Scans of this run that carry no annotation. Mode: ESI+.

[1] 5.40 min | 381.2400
Ion m/z & Abund \\
131.163 & 87 \\
195.103 & 80 \\
205.956 & 118 \\
213.147 & 102 \\
214.110 & 90 \\
243.007 & 74 \\
256.985 & 84 \\
311.160 & 127 \\
375.694 & 102 \\
381.246 & 999 \\

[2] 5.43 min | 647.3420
Ion m/z & Abund \\
98.986 & 58 \\
127.039 & 63 \\
207.006 & 133 \\
243.027 & 68 \\
281.042 & 139 \\
317.062 & 999 \\
318.060 & 54 \\
629.337 & 95 \\
630.341 & 64 \\
644.009 & 129 \\

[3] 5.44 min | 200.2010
Ion m/z & Abund \\
88.076 & 47 \\
89.083 & 52 \\
95.088 & 49 \\
114.982 & 83 \\
146.963 & 76 \\
165.086 & 54 \\
166.077 & 112 \\
176.990 & 58 \\
177.985 & 52 \\
200.199 & 999 \\

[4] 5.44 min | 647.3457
Ion m/z & Abund \\
109.029 & 93 \\
173.020 & 180 \\
207.002 & 310 \\
225.014 & 170 \\
243.026 & 161 \\
281.039 & 269 \\
317.061 & 999 \\
318.059 & 123 \\
629.329 & 82 \\
644.006 & 124 \\

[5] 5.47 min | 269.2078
Ion m/z & Abund \\
95.019 & 101 \\
131.001 & 83 \\
152.000 & 86 \\
177.090 & 98 \\
203.984 & 78 \\
213.128 & 86 \\
221.111 & 66 \\
221.143 & 98 \\
243.994 & 78 \\
269.207 & 999 \\

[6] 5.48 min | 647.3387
Ion m/z & Abund \\
98.984 & 157 \\
109.029 & 143 \\
127.037 & 112 \\
173.018 & 164 \\
207.004 & 265 \\
243.028 & 97 \\
281.038 & 322 \\
317.059 & 999 \\
629.337 & 107 \\
644.007 & 105 \\

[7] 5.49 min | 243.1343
Ion m/z & Abund \\
85.070 & 99 \\
85.104 & 71 \\
110.108 & 102 \\
173.066 & 102 \\
179.025 & 71 \\
186.999 & 99 \\
190.166 & 74 \\
217.006 & 68 \\
241.262 & 71 \\
243.135 & 999 \\

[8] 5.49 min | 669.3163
Ion m/z & Abund \\
205.056 & 421 \\
271.927 & 385 \\
296.044 & 409 \\
339.040 & 999 \\
511.619 & 385 \\
515.322 & 975 \\
583.670 & 433 \\
619.104 & 409 \\
622.033 & 686 \\
622.160 & 409 \\

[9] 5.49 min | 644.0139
Ion m/z & Abund \\
109.027 & 211 \\
173.019 & 235 \\
183.000 & 143 \\
207.004 & 508 \\
243.023 & 197 \\
281.042 & 314 \\
313.268 & 137 \\
317.063 & 999 \\
630.339 & 179 \\
644.009 & 408 \\

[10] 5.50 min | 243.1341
Ion m/z & Abund \\
86.104 & 28 \\
120.981 & 31 \\
149.131 & 21 \\
160.118 & 22 \\
181.122 & 51 \\
197.003 & 24 \\
224.208 & 39 \\
227.138 & 21 \\
236.024 & 21 \\
243.134 & 999 \\

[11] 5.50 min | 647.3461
Ion m/z & Abund \\
127.038 & 101 \\
171.003 & 105 \\
207.004 & 94 \\
225.016 & 70 \\
281.040 & 140 \\
317.063 & 999 \\
318.068 & 161 \\
629.332 & 86 \\
644.003 & 71 \\
645.010 & 70 \\

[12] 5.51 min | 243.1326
Ion m/z & Abund \\
121.098 & 42 \\
136.079 & 51 \\
171.006 & 42 \\
193.050 & 49 \\
195.947 & 51 \\
196.973 & 40 \\
197.147 & 36 \\
225.202 & 70 \\
239.035 & 42 \\
243.135 & 999 \\

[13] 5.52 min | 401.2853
Ion m/z & Abund \\
149.013 & 113 \\
158.932 & 60 \\
246.915 & 62 \\
280.086 & 71 \\
295.981 & 64 \\
369.996 & 60 \\
377.008 & 151 \\
387.999 & 75 \\
399.308 & 69 \\
401.286 & 999 \\

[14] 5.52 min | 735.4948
Ion m/z & Abund \\
200.045 & 95 \\
205.025 & 111 \\
248.905 & 101 \\
486.166 & 98 \\
517.009 & 89 \\
521.232 & 98 \\
540.011 & 101 \\
675.316 & 101 \\
710.022 & 149 \\
735.494 & 999 \\

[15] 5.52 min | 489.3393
Ion m/z & Abund \\
100.117 & 98 \\
164.005 & 85 \\
259.063 & 69 \\
285.070 & 85 \\
357.002 & 72 \\
405.166 & 80 \\
419.183 & 246 \\
437.186 & 85 \\
460.207 & 109 \\
489.342 & 999 \\

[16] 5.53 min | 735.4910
Ion m/z & Abund \\
184.076 & 104 \\
188.069 & 42 \\
233.178 & 57 \\
382.664 & 46 \\
401.834 & 40 \\
406.188 & 44 \\
573.061 & 42 \\
625.042 & 56 \\
629.634 & 44 \\
735.487 & 999 \\

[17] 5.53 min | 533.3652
Ion m/z & Abund \\
140.063 & 83 \\
229.071 & 86 \\
287.204 & 86 \\
399.225 & 83 \\
402.278 & 132 \\
436.028 & 101 \\
450.199 & 98 \\
493.997 & 105 \\
529.745 & 108 \\
533.363 & 999 \\

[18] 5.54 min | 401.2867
Ion m/z & Abund \\
151.977 & 45 \\
165.166 & 50 \\
241.939 & 43 \\
277.722 & 49 \\
310.984 & 46 \\
353.270 & 48 \\
367.004 & 87 \\
387.134 & 57 \\
399.300 & 53 \\
401.287 & 999 \\

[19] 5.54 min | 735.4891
Ion m/z & Abund \\
168.051 & 77 \\
184.074 & 113 \\
315.155 & 43 \\
541.148 & 46 \\
569.085 & 52 \\
595.546 & 42 \\
675.031 & 52 \\
687.112 & 43 \\
693.901 & 52 \\
735.492 & 999 \\

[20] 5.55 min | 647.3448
Ion m/z & Abund \\
98.985 & 197 \\
109.026 & 183 \\
173.020 & 131 \\
207.006 & 203 \\
243.026 & 139 \\
281.040 & 228 \\
317.063 & 999 \\
318.064 & 145 \\
629.344 & 89 \\
644.011 & 347 \\

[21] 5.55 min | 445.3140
Ion m/z & Abund \\
143.044 & 46 \\
179.003 & 52 \\
231.986 & 42 \\
281.030 & 47 \\
309.020 & 52 \\
321.160 & 85 \\
357.121 & 43 \\
419.182 & 102 \\
437.176 & 56 \\
445.311 & 999 \\

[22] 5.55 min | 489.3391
Ion m/z & Abund \\
314.270 & 66 \\
315.125 & 70 \\
365.114 & 74 \\
414.054 & 79 \\
419.177 & 160 \\
423.163 & 81 \\
437.186 & 168 \\
442.199 & 131 \\
460.192 & 94 \\
489.339 & 999 \\

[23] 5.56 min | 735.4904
Ion m/z & Abund \\
137.128 & 38 \\
184.072 & 88 \\
372.192 & 39 \\
447.333 & 43 \\
488.181 & 37 \\
506.284 & 42 \\
555.063 & 49 \\
641.191 & 38 \\
643.999 & 37 \\
735.487 & 999 \\

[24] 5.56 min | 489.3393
Ion m/z & Abund \\
344.173 & 100 \\
396.736 & 95 \\
419.190 & 115 \\
421.240 & 103 \\
437.186 & 183 \\
442.155 & 93 \\
442.196 & 151 \\
460.231 & 103 \\
469.010 & 105 \\
489.343 & 999 \\

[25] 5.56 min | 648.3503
Ion m/z & Abund \\
98.982 & 170 \\
173.018 & 202 \\
207.003 & 260 \\
225.012 & 157 \\
243.023 & 210 \\
281.033 & 144 \\
313.272 & 240 \\
317.061 & 999 \\
319.062 & 129 \\
629.325 & 92 \\

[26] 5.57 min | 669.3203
Ion m/z & Abund \\
195.001 & 71 \\
317.060 & 56 \\
339.051 & 186 \\
455.299 & 53 \\
515.326 & 199 \\
577.279 & 80 \\
598.161 & 53 \\
622.034 & 55 \\
642.276 & 61 \\
669.322 & 999 \\

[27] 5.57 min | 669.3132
Ion m/z & Abund \\
86.100 & 36 \\
195.001 & 43 \\
265.004 & 35 \\
515.315 & 103 \\
525.479 & 35 \\
577.275 & 46 \\
615.059 & 35 \\
622.018 & 43 \\
645.645 & 35 \\
669.322 & 999 \\

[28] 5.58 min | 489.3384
Ion m/z & Abund \\
112.069 & 125 \\
383.155 & 116 \\
419.180 & 119 \\
424.205 & 101 \\
437.000 & 101 \\
437.191 & 145 \\
444.022 & 110 \\
462.535 & 154 \\
469.439 & 116 \\
489.344 & 999 \\

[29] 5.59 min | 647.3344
Ion m/z & Abund \\
98.984 & 84 \\
109.029 & 109 \\
173.019 & 121 \\
207.002 & 135 \\
281.040 & 136 \\
313.272 & 137 \\
317.063 & 999 \\
318.066 & 88 \\
629.335 & 78 \\
644.007 & 170 \\

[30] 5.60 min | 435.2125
Ion m/z & Abund \\
143.013 & 146 \\
184.070 & 112 \\
193.987 & 116 \\
321.142 & 999 \\
381.036 & 119 \\
423.170 & 175 \\
424.382 & 116 \\
425.043 & 116 \\
425.872 & 122 \\
435.208 & 546 \\

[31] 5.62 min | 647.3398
Ion m/z & Abund \\
98.985 & 189 \\
127.038 & 84 \\
207.004 & 261 \\
243.023 & 117 \\
281.042 & 108 \\
313.268 & 89 \\
317.061 & 999 \\
318.065 & 152 \\
629.339 & 92 \\
645.011 & 94 \\

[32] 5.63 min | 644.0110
Ion m/z & Abund \\
98.983 & 142 \\
109.028 & 106 \\
173.020 & 101 \\
207.009 & 171 \\
225.012 & 99 \\
243.027 & 198 \\
281.039 & 533 \\
317.062 & 999 \\
624.110 & 99 \\
644.010 & 718 \\

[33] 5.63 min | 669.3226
Ion m/z & Abund \\
98.985 & 101 \\
130.054 & 85 \\
243.086 & 94 \\
246.992 & 75 \\
279.023 & 83 \\
339.043 & 197 \\
515.333 & 294 \\
577.271 & 81 \\
622.031 & 81 \\
669.322 & 999 \\

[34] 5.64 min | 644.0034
Ion m/z & Abund \\
98.985 & 75 \\
109.026 & 90 \\
173.019 & 221 \\
207.003 & 202 \\
225.015 & 148 \\
243.027 & 133 \\
281.038 & 155 \\
313.272 & 97 \\
317.062 & 999 \\
644.011 & 303 \\

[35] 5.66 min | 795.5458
Ion m/z & Abund \\
184.070 & 9 \\
307.066 & 7 \\
312.182 & 9 \\
669.353 & 7 \\
758.775 & 8 \\
763.115 & 8 \\
791.591 & 12 \\
792.609 & 12 \\
793.625 & 9 \\
795.547 & 999 \\

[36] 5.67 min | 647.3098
Ion m/z & Abund \\
109.029 & 124 \\
116.993 & 60 \\
127.041 & 74 \\
173.021 & 157 \\
206.999 & 185 \\
243.025 & 145 \\
281.036 & 94 \\
317.060 & 999 \\
629.337 & 64 \\
644.027 & 72 \\

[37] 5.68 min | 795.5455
Ion m/z & Abund \\
348.989 & 7 \\
510.057 & 10 \\
538.531 & 14 \\
709.023 & 11 \\
729.946 & 8 \\
743.151 & 7 \\
755.100 & 7 \\
793.053 & 7 \\
793.513 & 11 \\
795.546 & 999 \\

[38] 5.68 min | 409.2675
Ion m/z & Abund \\
81.034 & 119 \\
127.035 & 73 \\
212.067 & 81 \\
213.113 & 78 \\
286.110 & 75 \\
339.112 & 107 \\
352.829 & 75 \\
380.274 & 90 \\
406.753 & 105 \\
409.269 & 999 \\

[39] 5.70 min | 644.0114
Ion m/z & Abund \\
127.039 & 191 \\
171.002 & 134 \\
173.017 & 241 \\
207.005 & 557 \\
225.019 & 180 \\
243.025 & 203 \\
281.041 & 201 \\
317.062 & 999 \\
629.326 & 106 \\
644.009 & 267 \\

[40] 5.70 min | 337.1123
Ion m/z & Abund \\
87.039 & 438 \\
89.063 & 403 \\
127.036 & 421 \\
171.010 & 631 \\
195.100 & 456 \\
234.129 & 561 \\
249.146 & 491 \\
325.169 & 456 \\
332.965 & 473 \\
335.220 & 999 \\

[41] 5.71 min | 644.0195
Ion m/z & Abund \\
98.985 & 169 \\
109.029 & 321 \\
171.006 & 226 \\
173.019 & 237 \\
183.006 & 134 \\
207.004 & 618 \\
249.020 & 141 \\
281.041 & 537 \\
317.062 & 999 \\
629.341 & 247 \\

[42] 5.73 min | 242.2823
Ion m/z & Abund \\
97.061 & 58 \\
105.015 & 92 \\
114.135 & 72 \\
185.129 & 55 \\
196.983 & 50 \\
213.109 & 72 \\
221.115 & 75 \\
230.911 & 53 \\
231.256 & 50 \\
242.281 & 999 \\

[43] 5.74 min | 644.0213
Ion m/z & Abund \\
98.988 & 275 \\
171.009 & 158 \\
173.022 & 249 \\
183.004 & 156 \\
207.006 & 161 \\
243.028 & 158 \\
281.040 & 186 \\
317.061 & 999 \\
318.065 & 128 \\
644.012 & 482 \\

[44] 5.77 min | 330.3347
Ion m/z & Abund \\
81.074 & 74 \\
116.992 & 81 \\
138.987 & 89 \\
149.061 & 79 \\
207.124 & 71 \\
272.156 & 104 \\
312.311 & 117 \\
321.694 & 76 \\
328.234 & 84 \\
330.333 & 999 \\

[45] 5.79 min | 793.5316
Ion m/z & Abund \\
86.098 & 101 \\
184.071 & 166 \\
215.120 & 123 \\
275.749 & 188 \\
417.112 & 127 \\
538.510 & 134 \\
634.522 & 119 \\
641.561 & 123 \\
670.972 & 105 \\
793.526 & 999 \\

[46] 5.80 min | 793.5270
Ion m/z & Abund \\
83.090 & 60 \\
150.098 & 57 \\
161.135 & 55 \\
306.920 & 55 \\
387.113 & 51 \\
596.612 & 57 \\
669.019 & 84 \\
790.913 & 57 \\
791.073 & 53 \\
793.532 & 999 \\

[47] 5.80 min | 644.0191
Ion m/z & Abund \\
173.017 & 238 \\
207.008 & 336 \\
243.021 & 303 \\
281.034 & 208 \\
313.270 & 178 \\
317.012 & 113 \\
317.062 & 999 \\
318.066 & 241 \\
407.035 & 113 \\
640.995 & 119 \\

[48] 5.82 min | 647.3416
Ion m/z & Abund \\
98.984 & 216 \\
109.028 & 147 \\
207.003 & 362 \\
243.029 & 112 \\
281.039 & 270 \\
313.275 & 167 \\
317.062 & 999 \\
318.068 & 121 \\
629.337 & 101 \\
644.010 & 319 \\

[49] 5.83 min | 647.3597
Ion m/z & Abund \\
98.984 & 110 \\
109.028 & 85 \\
173.020 & 221 \\
207.001 & 188 \\
281.038 & 187 \\
317.062 & 999 \\
318.063 & 106 \\
319.072 & 78 \\
644.004 & 293 \\
645.010 & 126 \\

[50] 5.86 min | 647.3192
Ion m/z & Abund \\
109.029 & 134 \\
155.012 & 91 \\
173.018 & 97 \\
183.004 & 91 \\
207.002 & 224 \\
281.038 & 88 \\
317.060 & 999 \\
629.328 & 128 \\
644.016 & 227 \\
645.019 & 99 \\

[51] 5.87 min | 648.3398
Ion m/z & Abund \\
81.035 & 84 \\
98.987 & 135 \\
109.026 & 110 \\
127.040 & 99 \\
173.020 & 93 \\
207.001 & 130 \\
248.045 & 79 \\
281.038 & 141 \\
317.061 & 999 \\
630.314 & 98 \\

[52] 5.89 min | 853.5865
Ion m/z & Abund \\
362.123 & 19 \\
366.065 & 18 \\
491.116 & 25 \\
505.388 & 18 \\
646.989 & 22 \\
715.970 & 22 \\
738.723 & 18 \\
850.643 & 25 \\
851.592 & 20 \\
853.587 & 999 \\

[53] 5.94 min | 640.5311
Ion m/z & Abund \\
143.010 & 162 \\
199.077 & 229 \\
242.284 & 169 \\
243.282 & 100 \\
299.161 & 355 \\
300.161 & 91 \\
399.250 & 999 \\
400.258 & 136 \\
401.263 & 148 \\
539.030 & 81 \\

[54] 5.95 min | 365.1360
Ion m/z & Abund \\
89.061 & 55 \\
149.021 & 74 \\
207.039 & 62 \\
221.112 & 74 \\
241.157 & 55 \\
289.081 & 76 \\
294.678 & 62 \\
311.178 & 48 \\
363.261 & 67 \\
365.133 & 999 \\

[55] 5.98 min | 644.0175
Ion m/z & Abund \\
98.986 & 130 \\
173.026 & 128 \\
207.003 & 143 \\
233.203 & 111 \\
242.282 & 106 \\
317.061 & 655 \\
399.247 & 148 \\
484.811 & 89 \\
629.330 & 123 \\
644.011 & 999 \\

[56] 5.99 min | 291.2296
Ion m/z & Abund \\
88.078 & 75 \\
188.861 & 92 \\
201.863 & 150 \\
222.899 & 82 \\
236.952 & 82 \\
245.104 & 78 \\
263.923 & 130 \\
270.165 & 72 \\
273.934 & 78 \\
291.229 & 999 \\

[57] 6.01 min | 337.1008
Ion m/z & Abund \\
136.048 & 58 \\
151.071 & 64 \\
151.098 & 57 \\
167.140 & 53 \\
279.117 & 58 \\
288.132 & 48 \\
311.092 & 50 \\
319.286 & 53 \\
335.213 & 103 \\
337.103 & 999 \\

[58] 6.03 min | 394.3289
Ion m/z & Abund \\
90.980 & 79 \\
150.051 & 59 \\
155.004 & 131 \\
184.074 & 119 \\
227.060 & 59 \\
231.156 & 79 \\
337.118 & 64 \\
349.998 & 59 \\
379.312 & 79 \\
394.330 & 999 \\

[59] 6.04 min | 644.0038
Ion m/z & Abund \\
85.030 & 137 \\
86.061 & 87 \\
207.006 & 137 \\
281.046 & 184 \\
313.046 & 97 \\
317.060 & 238 \\
338.131 & 97 \\
460.838 & 71 \\
629.328 & 85 \\
644.010 & 999 \\

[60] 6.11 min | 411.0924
Ion m/z & Abund \\
161.089 & 31 \\
249.176 & 32 \\
310.962 & 45 \\
327.254 & 46 \\
357.198 & 32 \\
359.247 & 34 \\
383.820 & 46 \\
391.013 & 39 \\
393.331 & 39 \\
411.091 & 999 \\

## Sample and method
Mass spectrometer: impact
Study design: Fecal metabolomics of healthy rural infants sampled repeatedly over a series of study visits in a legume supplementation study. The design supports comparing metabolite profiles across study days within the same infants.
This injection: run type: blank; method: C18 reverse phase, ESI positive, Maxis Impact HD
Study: Malawi Legume Study
Keywords: Stool, metabolomics
MassIVE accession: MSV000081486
